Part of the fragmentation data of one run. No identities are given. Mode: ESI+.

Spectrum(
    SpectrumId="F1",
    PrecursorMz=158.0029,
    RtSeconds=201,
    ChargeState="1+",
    mz=[55.9351,74.9380,78.9975,90.9481,97.0079,106.9922,107.9506,115.9642,117.9595,125.0026,128.9507,135.9453,146.9612,153.9557],
    intensity=[229,47,198,48,288,999,47,107,62,966,302,140,82,44]
)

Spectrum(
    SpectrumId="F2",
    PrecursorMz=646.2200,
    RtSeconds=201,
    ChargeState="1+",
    mz=[254.0806,256.0966,257.0999,308.1275,309.1310,322.1435,323.1468,324.1496,404.1125,405.1158,406.1184,461.1790,571.1428,646.2196],
    intensity=[112,666,483,247,332,672,790,168,556,999,303,210,121,174]
)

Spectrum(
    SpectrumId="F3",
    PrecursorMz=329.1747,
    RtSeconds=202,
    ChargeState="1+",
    mz=[107.0858,159.0802,185.0959,197.0960,211.1114,223.1118,225.0908,227.0703,243.1016,265.1584,283.1687,293.1531,301.1795,311.1638],
    intensity=[281,358,539,567,286,277,633,308,275,999,384,513,318,613]
)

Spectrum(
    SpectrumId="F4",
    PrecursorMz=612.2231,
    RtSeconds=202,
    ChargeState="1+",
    mz=[114.0911,137.0594,152.0157,256.0960,266.0814,292.0974,308.1272,322.1433,323.1472,354.7775,404.1125,405.1156,556.1591,612.2213],
    intensity=[20,19,14,85,25,27,25,350,16,12,999,130,107,274]
)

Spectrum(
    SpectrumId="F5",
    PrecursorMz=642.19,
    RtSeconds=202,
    mz=[254.0810,256.0965,257.0991,266.0818,308.0906,308.1277,322.1436,334.0713,352.0808,404.1125,446.1595,460.1754,474.1535,568.1260],
    intensity=[101,999,93,44,106,311,531,74,99,793,78,273,127,150]
)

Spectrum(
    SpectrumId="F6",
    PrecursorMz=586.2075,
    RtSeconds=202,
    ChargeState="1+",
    mz=[254.0806,256.0966,266.0811,292.0961,308.1275,322.1433,323.1472,373.0942,404.1125,405.1151,460.1759,530.1443,531.1465,586.2064],
    intensity=[40,245,88,56,45,421,64,32,999,123,102,203,36,322]
)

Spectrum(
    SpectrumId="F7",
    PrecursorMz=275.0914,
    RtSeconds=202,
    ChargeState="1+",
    mz=[81.0702,91.0545,95.0858,105.0702,119.0858,133.1013,147.1166,231.1020,245.0441,246.0473,259.0591,260.0675,261.0710,275.0911],
    intensity=[10,10,9,20,15,26,18,9,157,9,24,168,11,999]
)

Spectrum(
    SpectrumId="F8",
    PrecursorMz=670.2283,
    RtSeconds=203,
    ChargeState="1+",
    mz=[205.0477,254.0808,256.0964,266.0811,292.0967,308.1280,322.1434,404.1125,405.1161,460.1746,536.1329,554.1445,610.2066,670.2272],
    intensity=[67,167,423,115,64,61,559,999,109,210,115,124,176,205]
)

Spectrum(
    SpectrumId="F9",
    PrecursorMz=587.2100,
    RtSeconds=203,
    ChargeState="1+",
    mz=[254.0811,256.0965,257.1002,266.0809,292.0965,322.1434,323.1467,404.1125,405.1158,460.1753,461.1783,530.1445,531.1479,587.2104],
    intensity=[46,263,63,81,49,373,134,999,410,105,66,131,81,170]
)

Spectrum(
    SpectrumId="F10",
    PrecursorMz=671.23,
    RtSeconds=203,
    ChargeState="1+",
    mz=[254.0804,256.0963,266.0810,308.1265,322.1432,323.1469,404.1123,405.1156,460.1743,461.1778,536.1347,554.1434,610.2051,671.2300],
    intensity=[169,414,120,94,534,175,999,342,155,95,100,106,98,111]
)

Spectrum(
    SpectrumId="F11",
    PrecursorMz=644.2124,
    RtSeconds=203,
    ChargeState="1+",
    mz=[254.0804,256.0965,266.0804,292.0969,308.1277,322.1432,323.1475,392.1116,404.1124,405.1160,460.1756,570.1392,588.1486,644.2121],
    intensity=[110,728,90,55,344,933,107,63,999,169,211,126,98,300]
)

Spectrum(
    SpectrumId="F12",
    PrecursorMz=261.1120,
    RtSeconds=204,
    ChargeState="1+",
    mz=[131.0856,141.0699,157.0649,159.0805,169.0647,170.0724,174.0675,175.0751,186.0676,189.0910,201.0910,202.0943,219.1015,261.1138],
    intensity=[50,101,57,108,108,70,101,45,140,465,999,79,579,79]
)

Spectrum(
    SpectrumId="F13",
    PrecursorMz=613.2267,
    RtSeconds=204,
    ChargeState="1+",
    mz=[89.0602,137.0600,181.0504,256.0968,266.0811,292.0969,308.1263,322.1433,323.1464,404.1130,405.1161,556.1597,557.1647,613.2266],
    intensity=[112,44,47,93,50,45,59,305,107,999,333,90,47,220]
)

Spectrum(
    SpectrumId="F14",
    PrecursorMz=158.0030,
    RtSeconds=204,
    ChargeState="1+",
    mz=[55.9351,74.9381,78.9976,90.9482,97.0080,106.9923,107.9507,115.9644,117.9597,125.0027,128.9509,135.9454,146.9613,153.9559],
    intensity=[212,43,209,46,250,999,38,111,58,846,272,136,69,38]
)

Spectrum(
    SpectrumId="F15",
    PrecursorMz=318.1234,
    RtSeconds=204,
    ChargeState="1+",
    mz=[269.0638,286.0710,287.0742,288.0763,289.0787,301.0949,302.0977,303.1001,318.1233],
    intensity=[22,129,999,246,12,11,173,50,28]
)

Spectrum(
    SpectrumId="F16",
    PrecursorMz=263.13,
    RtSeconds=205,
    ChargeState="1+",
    mz=[128.0622,143.0856,144.0888,171.0805,172.0840,175.0754,176.0790,177.0910,188.0847,190.0946,201.0910,202.0944,203.1072,220.1050],
    intensity=[45,363,25,498,40,999,82,152,27,40,25,98,185,55]
)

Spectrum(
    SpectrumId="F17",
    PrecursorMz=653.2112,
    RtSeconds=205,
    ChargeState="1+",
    mz=[308.0529,309.0563,323.0764,324.0787,338.0999,339.1018],
    intensity=[999,77,295,18,318,16]
)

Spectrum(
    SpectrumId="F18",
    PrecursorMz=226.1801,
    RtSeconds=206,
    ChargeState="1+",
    mz=[55.0549,57.0707,67.0549,69.0704,81.0703,83.0861,93.0703,95.0861,97.1015,107.0858,121.1012,163.1481,180.1745,226.1801],
    intensity=[249,225,282,349,698,725,217,504,428,470,374,601,999,255]
)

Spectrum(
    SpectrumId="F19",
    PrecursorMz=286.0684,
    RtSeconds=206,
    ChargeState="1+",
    mz=[214.0496,215.0528,215.0703,225.0415,226.0496,239.1798,242.0451,243.0523,253.0856,257.0316,258.0750,271.0472,272.0511,286.0706],
    intensity=[383,32,96,38,81,22,155,388,37,39,91,356,28,999]
)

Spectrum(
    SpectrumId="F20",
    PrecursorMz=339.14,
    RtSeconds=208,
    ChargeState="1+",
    mz=[64.0389,64.0427,282.0756,283.0788,284.0807,339.1415],
    intensity=[25,14,999,291,21,125]
)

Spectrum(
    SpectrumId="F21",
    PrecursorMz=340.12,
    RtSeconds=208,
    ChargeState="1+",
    mz=[65.8832,95.0857,114.0921,137.0595,150.9506,238.0868,242.0813,267.0524,282.0755,283.0471,283.0788,284.0803],
    intensity=[14,10,18,14,12,13,14,17,999,18,570,119]
)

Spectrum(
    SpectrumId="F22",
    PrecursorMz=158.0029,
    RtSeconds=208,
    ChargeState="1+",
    mz=[55.9351,74.9380,78.9975,90.9480,97.0079,106.9922,107.9506,115.9642,117.9596,125.0025,128.9507,135.9452,146.9612,153.9556],
    intensity=[221,41,181,47,305,999,42,116,59,959,277,128,80,42]
)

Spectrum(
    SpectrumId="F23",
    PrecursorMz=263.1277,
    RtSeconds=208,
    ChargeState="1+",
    mz=[79.0215,128.0619,143.0854,144.0885,171.0802,172.0836,175.0752,176.0787,177.0908,188.0831,202.0949,202.8952,203.1066,220.9061],
    intensity=[18,38,357,17,553,40,999,81,115,19,38,21,151,33]
)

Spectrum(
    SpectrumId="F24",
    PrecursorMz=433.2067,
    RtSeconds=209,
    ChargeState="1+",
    mz=[55.0549,83.0496,83.0859,89.0237,101.0601,111.0443,113.0600,127.0754,129.0548,137.0597,155.0701,156.0734,173.0807,217.1068],
    intensity=[73,107,25,22,29,264,24,66,33,24,999,55,188,93]
)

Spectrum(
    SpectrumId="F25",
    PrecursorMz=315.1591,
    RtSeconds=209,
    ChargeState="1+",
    mz=[64.0176,95.0859,211.0752,212.2006,213.0912,227.1061,229.0858,251.1428,269.1534,279.1381,286.0706,297.1480,301.0942,315.1587],
    intensity=[31,39,76,92,47,37,101,62,43,55,999,119,204,205]
)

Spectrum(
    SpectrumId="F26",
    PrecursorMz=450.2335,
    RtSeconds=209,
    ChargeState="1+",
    mz=[55.0549,63.9553,83.0496,111.0443,127.0758,131.0490,137.0598,155.0702,156.0733,173.0807,199.0965,217.1067,389.1803,433.2054],
    intensity=[16,129,34,137,16,15,15,999,69,246,20,163,45,51]
)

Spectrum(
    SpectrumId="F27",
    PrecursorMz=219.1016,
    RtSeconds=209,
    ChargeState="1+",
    mz=[129.0701,131.0855,134.9562,141.0698,157.0647,159.0064,159.0802,169.0643,174.0675,175.0747,186.0676,189.0909,201.0909,219.1012],
    intensity=[130,272,102,159,182,115,245,107,460,113,109,999,392,416]
)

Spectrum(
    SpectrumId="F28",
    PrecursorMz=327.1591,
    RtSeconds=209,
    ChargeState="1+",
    mz=[63.9242,63.9280,103.0545,105.0704,121.0648,131.0492,133.0648,135.0807,137.0597,138.0630,145.0651,151.0753,163.0753,175.0755],
    intensity=[62,80,68,56,67,218,440,116,999,48,101,150,665,50]
)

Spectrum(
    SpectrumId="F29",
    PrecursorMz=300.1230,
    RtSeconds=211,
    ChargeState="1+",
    mz=[111.0803,187.1116,211.1117,213.0911,213.1272,225.1273,270.0755,271.0787,285.0990,286.1022,300.1223],
    intensity=[11,24,12,19,45,18,999,95,210,11,426]
)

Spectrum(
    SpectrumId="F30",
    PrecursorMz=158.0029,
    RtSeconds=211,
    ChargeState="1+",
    mz=[55.9350,74.9380,78.9974,90.9480,97.0078,106.9921,107.9505,115.9641,117.9596,125.0025,128.9507,135.9451,146.9611,153.9556],
    intensity=[227,51,200,46,316,997,49,125,75,999,272,130,80,42]
)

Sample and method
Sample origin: Euphorbiaceae
Mass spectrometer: Q-Exactive Plus
Preparation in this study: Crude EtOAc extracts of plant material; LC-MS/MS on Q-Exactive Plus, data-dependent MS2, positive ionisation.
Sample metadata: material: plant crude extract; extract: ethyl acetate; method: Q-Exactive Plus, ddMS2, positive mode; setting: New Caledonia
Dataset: New Caledonian Euphorbiaceae part2
